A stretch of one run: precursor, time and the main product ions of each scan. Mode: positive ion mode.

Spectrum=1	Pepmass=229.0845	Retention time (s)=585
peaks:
117.9366	0.09
131.0485	0.05
144.1323	0.05
153.0637	0.05
162.1354	0.05
163.9581	0.06
167.9485	0.04
173.0604	0.08
175.0376	0.12
181.9550	0.06
182.0741	0.06
186.0177	0.06
187.0421	0.14
187.0726	0.07
191.9269	0.08
194.9059	0.05
197.0622	0.08
201.0515	0.05
214.0660	0.06
221.9755	0.06
229.0829	1.00
//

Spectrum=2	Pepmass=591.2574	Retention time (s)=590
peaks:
108.0842	0.03
270.9147	0.02
345.8834	0.02
349.1366	0.03
401.1740	0.02
429.2117	0.03
431.2105	0.02
438.3261	0.02
444.1732	0.02
444.2373	0.03
445.2355	0.02
446.8448	0.02
447.2586	0.03
448.2779	0.02
459.1963	0.04
459.2563	0.03
460.2585	0.02
461.2324	0.03
472.2282	0.02
473.2341	0.06
474.2366	0.04
476.4734	0.02
487.2028	0.03
487.2496	0.15
488.2507	0.04
503.2345	0.04
505.7556	0.02
516.2291	0.03
519.2307	0.02
519.7914	0.02
531.2350	0.09
532.2051	0.03
532.2537	0.02
565.1978	0.02
589.2482	0.06
591.2582	1.00
//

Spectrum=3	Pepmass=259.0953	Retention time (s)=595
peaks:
121.0254	0.06
133.0670	0.04
155.0848	0.04
165.0181	0.05
172.9694	0.05
173.0584	0.06
188.0796	0.03
188.9202	0.05
189.0532	0.12
190.0560	0.05
198.0654	0.04
199.0794	0.06
200.0831	0.04
202.0690	0.04
202.1098	0.07
206.0544	0.03
215.0051	0.05
216.9396	0.07
217.0517	0.13
217.9236	0.07
223.9211	0.04
227.0726	0.03
229.0210	0.04
229.0505	0.22
233.0380	0.05
234.9326	0.04
235.8906	0.05
237.0265	0.04
243.0599	0.05
243.0979	0.12
244.0669	0.04
248.9397	0.04
252.9158	0.05
252.9500	0.29
254.9454	0.14
259.0935	1.00
//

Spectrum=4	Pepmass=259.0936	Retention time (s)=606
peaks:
132.9855	0.08
145.0857	0.10
148.8231	0.06
188.1740	0.04
189.0576	0.08
191.0340	0.07
191.1709	0.09
200.0892	0.10
201.0572	0.11
203.0281	0.07
205.0434	0.23
214.0869	0.07
217.0505	0.12
218.0923	0.09
219.0661	0.08
223.1059	0.12
226.0606	0.04
227.0624	0.21
229.0137	0.05
229.0410	0.10
229.8999	0.04
231.0575	0.12
234.9372	0.11
235.8527	0.08
237.2048	0.05
243.0439	0.09
247.0843	0.11
252.8873	0.13
252.9473	0.13
257.2528	0.15
259.0957	1.00
//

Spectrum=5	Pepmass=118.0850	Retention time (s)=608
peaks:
76.9320	0.06
94.9432	0.04
99.9661	0.06
118.0838	1.00
//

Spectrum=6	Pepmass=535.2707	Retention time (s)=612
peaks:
115.9618	0.06
135.0717	0.05
165.8142	0.05
173.1160	0.05
223.0587	0.05
269.0188	0.05
299.3107	0.06
325.1690	0.04
335.8169	0.04
342.1837	0.05
348.7654	0.06
351.3971	0.07
388.0602	0.07
390.3212	0.05
406.2048	0.09
408.8007	0.05
418.8295	0.06
419.2201	0.08
420.7382	0.07
421.2545	0.07
434.2609	0.04
435.2444	0.04
447.1726	0.05
447.2246	0.05
449.9215	0.05
457.4174	0.05
464.8268	0.04
481.8030	0.06
493.2379	0.05
493.5079	0.06
496.9184	0.06
506.2779	0.06
507.2712	0.15
508.2684	0.08
533.0199	0.04
535.2717	1.00
//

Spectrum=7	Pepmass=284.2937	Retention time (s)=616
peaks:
97.0653	0.10
202.8657	0.05
211.8919	0.12
214.9431	0.07
216.9016	0.07
224.8957	0.10
227.2048	0.22
237.2182	0.14
242.9476	0.11
247.2398	0.09
279.9908	0.10
281.8893	0.14
282.2567	0.10
284.2908	1.00
//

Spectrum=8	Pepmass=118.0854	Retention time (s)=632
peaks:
85.9441	0.05
118.0867	1.00
//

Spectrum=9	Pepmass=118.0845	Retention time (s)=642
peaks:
89.0365	0.04
104.9371	0.04
118.0853	1.00
//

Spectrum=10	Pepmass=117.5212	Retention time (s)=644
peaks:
76.9224	0.76
94.9434	1.00
99.9598	0.48
//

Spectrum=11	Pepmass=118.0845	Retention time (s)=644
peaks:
76.9327	0.14
93.9517	0.03
94.9443	0.07
106.0188	0.03
118.0844	1.00
//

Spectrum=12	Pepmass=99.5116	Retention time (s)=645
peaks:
88.0228	0.38
97.0086	1.00
99.5156	0.43
//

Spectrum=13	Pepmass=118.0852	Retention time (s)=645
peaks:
94.9451	0.04
95.9435	0.04
101.0516	0.05
118.0846	1.00
//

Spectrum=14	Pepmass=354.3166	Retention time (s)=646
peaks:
131.0939	0.10
145.1024	0.10
147.0759	0.13
158.9587	0.09
165.0900	0.07
208.9739	0.11
233.9057	0.12
258.8882	0.18
261.9286	0.10
268.1194	0.10
281.1098	0.10
282.0966	0.07
289.1823	0.10
307.2423	0.05
307.2647	0.14
308.0076	0.09
311.1915	0.12
313.2858	0.15
314.2483	0.08
320.8341	0.15
322.7908	0.07
325.8723	0.07
331.3057	0.43
332.3061	0.17
333.8285	0.11
349.3044	0.08
350.8315	0.17
354.3175	1.00
//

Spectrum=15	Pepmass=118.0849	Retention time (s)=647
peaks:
85.9439	0.06
94.9413	0.10
112.9588	0.06
118.0865	1.00
//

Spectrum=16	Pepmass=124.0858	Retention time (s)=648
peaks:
115.9633	0.01
124.0854	1.00
//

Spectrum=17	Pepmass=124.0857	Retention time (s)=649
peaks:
84.9573	0.04
102.9658	0.02
115.9619	0.02
116.9693	0.02
118.0003	0.01
124.0852	1.00
//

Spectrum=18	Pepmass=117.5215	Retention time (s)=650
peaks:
75.0366	1.00
94.9409	0.67
107.0184	0.76
//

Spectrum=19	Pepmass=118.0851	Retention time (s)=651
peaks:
75.0531	0.08
76.9334	0.19
115.9610	0.11
118.0845	1.00
//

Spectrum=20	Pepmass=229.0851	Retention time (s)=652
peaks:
132.0528	0.07
145.0641	0.07
157.0684	0.11
160.0482	0.11
175.0362	0.15
176.0350	0.06
185.0613	0.09
186.9792	0.14
186.9992	0.06
191.8800	0.11
201.0582	0.05
204.9487	0.07
211.0818	0.05
213.0495	0.08
219.0233	0.06
225.8856	0.07
229.0831	1.00
//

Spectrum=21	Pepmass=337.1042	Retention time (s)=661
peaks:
177.0046	0.07
180.9161	0.04
217.8751	0.10
227.0208	0.05
237.8737	0.08
254.0638	0.07
281.1098	0.05
288.8612	0.08
297.2821	0.11
301.8672	0.07
303.9986	0.10
308.8963	0.07
311.9010	0.05
323.6789	0.08
337.1026	1.00
//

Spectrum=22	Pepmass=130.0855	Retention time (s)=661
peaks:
85.0407	0.26
97.0085	0.24
111.0180	0.48
130.0840	1.00
//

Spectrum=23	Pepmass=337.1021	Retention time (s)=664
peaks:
171.0225	0.10
203.1340	0.09
272.8419	0.05
272.8805	0.09
284.8743	0.10
306.8713	0.08
310.8380	0.06
311.8882	0.06
312.8776	0.04
333.8574	0.06
337.1035	1.00
//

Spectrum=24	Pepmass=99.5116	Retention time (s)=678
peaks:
88.9906	0.24
97.0089	1.00
98.0087	0.21
//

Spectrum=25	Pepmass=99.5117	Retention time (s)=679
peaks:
88.0036	0.29
96.9587	0.17
97.0093	1.00
//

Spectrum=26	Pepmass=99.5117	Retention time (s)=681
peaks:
78.9959	0.18
88.0042	1.00
97.0085	0.33
97.9954	0.27
//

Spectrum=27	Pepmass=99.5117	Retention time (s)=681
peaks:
74.9385	0.13
87.9771	0.35
97.0086	1.00
//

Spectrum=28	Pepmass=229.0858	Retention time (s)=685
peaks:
135.1166	0.11
147.0834	0.06
159.0399	0.07
175.0385	0.16
176.0471	0.13
181.9685	0.07
184.9010	0.06
186.9444	0.08
186.9808	0.07
192.9240	0.07
199.0397	0.07
211.0818	0.09
213.0526	0.11
214.0573	0.06
221.9105	0.12
229.0823	1.00
//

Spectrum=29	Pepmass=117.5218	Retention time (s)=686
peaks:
116.9526	0.14
116.9711	1.00
117.0732	0.29
117.1044	0.15
117.9576	0.18
//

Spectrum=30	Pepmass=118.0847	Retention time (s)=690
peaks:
76.9327	0.12
88.0066	0.08
92.9446	0.05
112.9505	0.06
118.0853	1.00
//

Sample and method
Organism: Citrus sinensis
Acquired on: maXis 4G
Preparation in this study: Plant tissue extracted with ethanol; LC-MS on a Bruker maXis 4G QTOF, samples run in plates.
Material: Leaf
Genotype: rootstock: Cleopatra Mandarin
Hlb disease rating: 4
Strain: Temple
Project: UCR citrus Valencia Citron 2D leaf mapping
